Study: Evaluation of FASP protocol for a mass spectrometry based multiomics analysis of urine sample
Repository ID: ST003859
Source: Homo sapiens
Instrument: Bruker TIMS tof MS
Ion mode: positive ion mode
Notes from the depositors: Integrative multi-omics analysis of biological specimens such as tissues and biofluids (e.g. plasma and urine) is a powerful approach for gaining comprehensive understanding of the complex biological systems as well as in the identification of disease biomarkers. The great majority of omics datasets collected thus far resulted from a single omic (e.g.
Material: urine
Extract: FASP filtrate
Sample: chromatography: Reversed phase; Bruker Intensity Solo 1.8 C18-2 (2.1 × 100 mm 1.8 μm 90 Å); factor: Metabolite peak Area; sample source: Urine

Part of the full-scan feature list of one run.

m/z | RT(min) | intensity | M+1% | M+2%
267.104 | 6.03 | 2.1e3 | - | -
277.151 | 6.03 | 2.0e3 | - | -
284.109 | 6.03 | 1.7e3 | - | -
286.136 | 6.04 | 7.7e3 | 19 | -
197.089 | 6.04 | 5.4e3 | 15 | -
262.107 | 6.04 | 5.1e3 | - | -
283.124 | 6.04 | 3.6e3 | - | -
323.117 | 6.04 | 2.8e3 | - | -
174.110 | 6.04 | 2.2e3 | - | -
265.115 | 6.04 | 2.1e3 | - | -
272.103 | 6.04 | 1.8e3 | - | -
277.113 | 6.05 | 8.3e3 | 19 | -
376.166 | 6.05 | 6.2e3 | 22 | -
254.146 | 6.05 | 3.4e3 | - | -
231.131 | 6.05 | 2.7e3 | 27 | 33
268.101 | 6.05 | 1.9e3 | - | -
211.105 | 6.06 | 5.0e3 | 16 | -
225.120 | 6.06 | 3.0e3 | - | -
162.038 | 6.06 | 2.8e3 | - | -
196.093 | 6.06 | 2.7e3 | - | -
153.053 | 6.06 | 2.4e3 | - | -
361.107 | 6.06 | 2.1e3 | - | -
435.119 | 6.06 | 1.7e3 | 27 | -
209.125 | 6.07 | 8.0e3 | 17 | -
237.120 | 6.07 | 3.5e3 | - | -
317.083 | 6.07 | 2.5e3 | - | -
253.113 | 6.07 | 2.2e3 | - | -
141.053 | 6.07 | 1.9e3 | - | -
294.080 | 6.07 | 1.9e3 | - | -
328.134 | 6.08 | 8.3e3 | 18 | -
313.110 | 6.08 | 6.5e3 | 15 | 12
398.187 | 6.08 | 4.0e3 | 30 | -
324.140 | 6.08 | 2.2e3 | - | -
195.063 | 6.08 | 2.0e3 | - | -
167.115 | 6.08 | 1.9e3 | - | -
383.091 | 6.08 | 1.7e3 | - | -
349.067 | 6.09 | 6.9e3 | - | -
345.077 | 6.09 | 2.5e3 | 27 | -
300.177 | 6.09 | 2.2e3 | - | -
100.074 | 6.09 | 2.2e3 | - | -
368.136 | 6.10 | 2.3e3 | - | -
327.067 | 6.10 | 2.2e3 | - | -
264.069 | 6.11 | 2.4e3 | - | -
311.156 | 6.12 | 3.4e3 | - | -
366.108 | 6.12 | 2.3e3 | - | -
355.181 | 6.12 | 2.3e3 | - | -
134.058 | 6.12 | 2.0e3 | - | -
290.065 | 6.12 | 1.7e3 | - | -
352.098 | 6.13 | 7.4e3 | 25 | -
287.156 | 6.13 | 6.8e3 | 19 | -
242.048 | 6.13 | 4.5e3 | - | -
130.157 | 6.13 | 3.7e3 | - | -
245.183 | 6.13 | 2.8e3 | - | -
274.067 | 6.13 | 2.5e3 | - | -
364.148 | 6.13 | 2.3e3 | - | -
394.069 | 6.13 | 2.1e3 | - | -
190.095 | 6.13 | 2.0e3 | - | -
311.091 | 6.13 | 2.0e3 | - | -
227.172 | 6.13 | 1.8e3 | - | -
93.032 | 6.13 | 1.7e3 | - | -
176.035 | 6.14 | 8.0e3 | 12 | -
251.136 | 6.14 | 7.2e3 | 20 | -
164.035 | 6.14 | 3.6e3 | - | -
176.068 | 6.14 | 2.4e3 | - | -
364.193 | 6.14 | 2.3e3 | - | -
134.025 | 6.14 | 1.9e3 | - | -
238.053 | 6.15 | 3.4e3 | - | -
330.143 | 6.15 | 2.6e3 | - | -
309.017 | 6.15 | 2.3e3 | - | -
312.047 | 6.15 | 2.2e3 | - | -
306.040 | 6.15 | 4.6e3 | - | -
434.159 | 6.15 | 2.8e3 | 30 | -
332.069 | 6.15 | 2.7e3 | - | -
278.138 | 6.15 | 1.9e3 | - | -
266.047 | 6.15 | 1.7e3 | - | -
343.094 | 6.16 | 8.8e3 | 15 | -
60.080 | 6.16 | 7.7e3 | - | -
535.149 | 6.16 | 6.2e3 | 36 | 14
218.039 | 6.16 | 5.7e3 | 14 | -
127.073 | 6.16 | 4.8e3 | - | -
89.059 | 6.16 | 4.0e3 | - | -
223.094 | 6.16 | 3.4e3 | - | -
255.081 | 6.16 | 2.9e3 | - | -
338.140 | 6.16 | 2.8e3 | - | -
384.196 | 6.16 | 2.4e3 | 29 | -
303.103 | 6.16 | 2.4e3 | - | -
362.080 | 6.16 | 2.3e3 | - | -
528.164 | 6.16 | 2.0e3 | - | -
210.157 | 6.16 | 1.9e3 | - | -
285.092 | 6.16 | 1.9e3 | - | -
428.186 | 6.16 | 1.9e3 | - | -
355.097 | 6.16 | 1.9e3 | - | -
321.126 | 6.17 | 3.6e3 | - | -
225.058 | 6.17 | 3.5e3 | - | -
45.033 | 6.17 | 3.3e3 | - | -
439.116 | 6.17 | 2.8e3 | 27 | -
238.116 | 6.17 | 2.0e3 | - | -
246.610 | 6.17 | 1.8e3 | - | -
681.234 | 6.18 | 5.2e3 | 47 | 16
133.084 | 6.18 | 4.6e3 | - | -
293.109 | 6.18 | 4.2e3 | 24 | -
241.103 | 6.18 | 4.1e3 | 18 | -
177.110 | 6.18 | 3.4e3 | - | -
384.124 | 6.18 | 3.3e3 | - | -
560.216 | 6.18 | 2.3e3 | 32 | -
313.135 | 6.19 | 8.2e3 | 18 | -
290.192 | 6.19 | 6.2e3 | 18 | -
61.039 | 6.19 | 4.8e3 | - | -
565.158 | 6.19 | 2.9e3 | - | -
342.187 | 6.19 | 2.7e3 | 26 | -
129.053 | 6.19 | 2.3e3 | - | -
55.017 | 6.19 | 2.0e3 | - | -
415.117 | 6.19 | 1.8e3 | - | -
209.078 | 6.20 | 3.0e3 | - | -
69.033 | 6.20 | 2.9e3 | - | -
340.135 | 6.20 | 1.9e3 | - | -
385.107 | 6.20 | 1.7e3 | - | -
189.073 | 6.21 | 3.6e3 | - | -
160.037 | 6.21 | 3.5e3 | 18 | -
403.165 | 6.21 | 2.7e3 | 29 | -
171.063 | 6.21 | 2.2e3 | - | -
221.078 | 6.21 | 2.1e3 | - | -
422.134 | 6.21 | 1.7e3 | - | -
317.203 | 6.22 | 2.5e3 | - | -
169.083 | 6.22 | 2.0e3 | - | -
254.172 | 6.23 | 8.9e3 | 14 | -
188.104 | 6.23 | 4.8e3 | - | -
239.088 | 6.23 | 3.6e3 | - | -
274.113 | 6.23 | 2.9e3 | - | -
396.134 | 6.23 | 2.9e3 | 27 | 18
77.038 | 6.23 | 2.6e3 | - | -
52.030 | 6.23 | 2.1e3 | - | -
354.160 | 6.23 | 1.9e3 | - | -
320.119 | 6.24 | 7.2e3 | - | -
304.208 | 6.24 | 6.9e3 | 15 | -
50.014 | 6.24 | 5.0e3 | - | -
123.042 | 6.24 | 4.8e3 | - | -
257.182 | 6.24 | 4.2e3 | - | -
53.038 | 6.24 | 3.7e3 | - | -
53.001 | 6.24 | 3.6e3 | - | -
108.019 | 6.24 | 3.6e3 | - | -
316.208 | 6.24 | 3.2e3 | - | -
120.079 | 6.24 | 2.8e3 | - | -
285.178 | 6.24 | 2.8e3 | - | -
83.048 | 6.24 | 2.8e3 | - | -
67.053 | 6.24 | 2.8e3 | - | -
361.108 | 6.24 | 2.7e3 | - | -
62.059 | 6.24 | 2.7e3 | - | -
55.054 | 6.24 | 2.4e3 | - | -
236.091 | 6.24 | 2.0e3 | - | -
367.095 | 6.24 | 1.9e3 | - | -
479.159 | 6.24 | 1.8e3 | - | -
166.120 | 6.25 | 4.3e3 | - | -
453.155 | 6.25 | 2.6e3 | 40 | -
166.084 | 6.26 | 5.4e3 | - | -
195.073 | 6.26 | 3.0e3 | - | -
241.115 | 6.27 | 6.2e3 | 18 | -
327.198 | 6.27 | 2.8e3 | - | -
301.082 | 6.27 | 2.1e3 | - | -
328.171 | 6.27 | 2.1e3 | - | -
342.197 | 6.28 | 5.8e3 | 20 | -
325.085 | 6.28 | 4.2e3 | - | -
134.094 | 6.28 | 3.2e3 | - | -
180.061 | 6.28 | 2.6e3 | - | -
312.176 | 6.28 | 2.5e3 | - | -
301.135 | 6.28 | 2.1e3 | - | -
331.164 | 6.28 | 1.9e3 | - | -
69.069 | 6.29 | 6.8e3 | - | -
420.171 | 6.29 | 4.3e3 | 28 | -
297.150 | 6.29 | 4.1e3 | - | -
319.131 | 6.29 | 3.6e3 | - | -
158.079 | 6.29 | 3.2e3 | - | -
352.143 | 6.29 | 3.2e3 | - | -
357.124 | 6.29 | 3.1e3 | - | -
61.009 | 6.29 | 2.9e3 | - | -
72.080 | 6.29 | 2.5e3 | - | -
276.130 | 6.29 | 2.4e3 | - | -
70.028 | 6.29 | 2.1e3 | - | -
185.078 | 6.29 | 1.8e3 | - | -
175.076 | 6.30 | 9.7e3 | 13 | -
209.125 | 6.30 | 9.0e3 | 14 | -
229.152 | 6.30 | 8.1e3 | 16 | -
86.095 | 6.30 | 5.7e3 | - | -
360.196 | 6.30 | 5.2e3 | 24 | -
91.053 | 6.30 | 2.2e3 | - | -
272.053 | 6.31 | 7.1e3 | - | -
70.064 | 6.31 | 5.9e3 | - | -
223.139 | 6.31 | 4.0e3 | - | -
393.074 | 6.31 | 3.6e3 | - | -
330.114 | 6.31 | 3.4e3 | 24 | -
106.048 | 6.31 | 3.3e3 | - | -
227.136 | 6.31 | 2.6e3 | - | -
225.120 | 6.31 | 2.3e3 | - | -
177.052 | 6.31 | 2.3e3 | - | -
145.131 | 6.31 | 2.0e3 | - | -
60.044 | 6.31 | 1.7e3 | - | -
147.042 | 6.31 | 1.7e3 | - | -
300.195 | 6.32 | 3.5e3 | 39 | -
195.063 | 6.32 | 3.0e3 | - | -
277.151 | 6.32 | 2.8e3 | - | -
